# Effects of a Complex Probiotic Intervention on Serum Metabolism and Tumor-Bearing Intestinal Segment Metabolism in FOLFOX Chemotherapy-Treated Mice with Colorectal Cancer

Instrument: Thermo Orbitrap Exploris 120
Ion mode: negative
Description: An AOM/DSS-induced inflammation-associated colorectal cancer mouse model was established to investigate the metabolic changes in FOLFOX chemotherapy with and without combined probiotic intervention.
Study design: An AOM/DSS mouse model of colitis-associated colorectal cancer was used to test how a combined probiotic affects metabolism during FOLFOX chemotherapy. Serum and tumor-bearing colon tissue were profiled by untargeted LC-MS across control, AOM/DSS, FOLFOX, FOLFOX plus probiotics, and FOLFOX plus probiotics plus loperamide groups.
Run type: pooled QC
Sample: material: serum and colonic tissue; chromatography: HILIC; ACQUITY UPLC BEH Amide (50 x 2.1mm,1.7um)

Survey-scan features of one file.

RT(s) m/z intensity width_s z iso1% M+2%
17 387.273 1.4e7 3 - - -
17 413.199 1.1e7 3 - - -
17 537.287 1.0e7 3 1 34 -
17 158.060 6.5e6 3 - - -
17 233.011 4.4e6 3 - - -
17 551.266 3.8e6 3 - - -
17 196.010 3.3e6 3 - - -
17 333.006 2.8e6 5 - - -
17 218.996 2.6e6 4 - - -
17 819.513 1.7e8 2 1 45 -
17 817.499 1.3e8 2 1 51 -
17 821.528 7.8e7 2 1 43 -
17 823.544 3.3e7 2 - - -
17 411.238 1.5e7 3 - - -
18 773.529 3.0e8 3 - - -
18 795.514 9.0e7 2 1 50 -
18 793.499 7.7e7 2 - - -
18 797.528 4.6e7 2 - - -
18 775.539 4.0e7 4 - - -
18 746.506 2.6e7 2 - - -
19 303.231 1.9e9 3 1 22 2
19 281.247 1.0e9 5 1 20 2
19 279.231 7.9e8 6 1 21 1
19 327.231 6.6e8 3 1 23 -
19 255.232 5.8e8 7 1 18 2
19 283.263 2.9e8 6 1 20 2
19 305.247 2.7e8 4 1 21 2
19 253.216 2.0e8 7 1 16 -
19 331.263 1.7e8 5 1 25 -
19 607.470 9.6e7 2 1 47 -
19 329.247 9.6e7 4 - - -
19 585.486 5.2e7 4 1 41 -
19 307.263 5.0e7 5 1 22 -
19 561.486 4.6e7 2 1 40 -
19 563.502 4.5e7 2 1 35 -
19 609.485 3.8e7 2 - - -
19 301.216 3.7e7 5 1 22 19
19 583.470 3.7e7 2 1 40 -
19 277.216 3.6e7 7 1 16 16
19 309.279 3.1e7 4 1 24 -
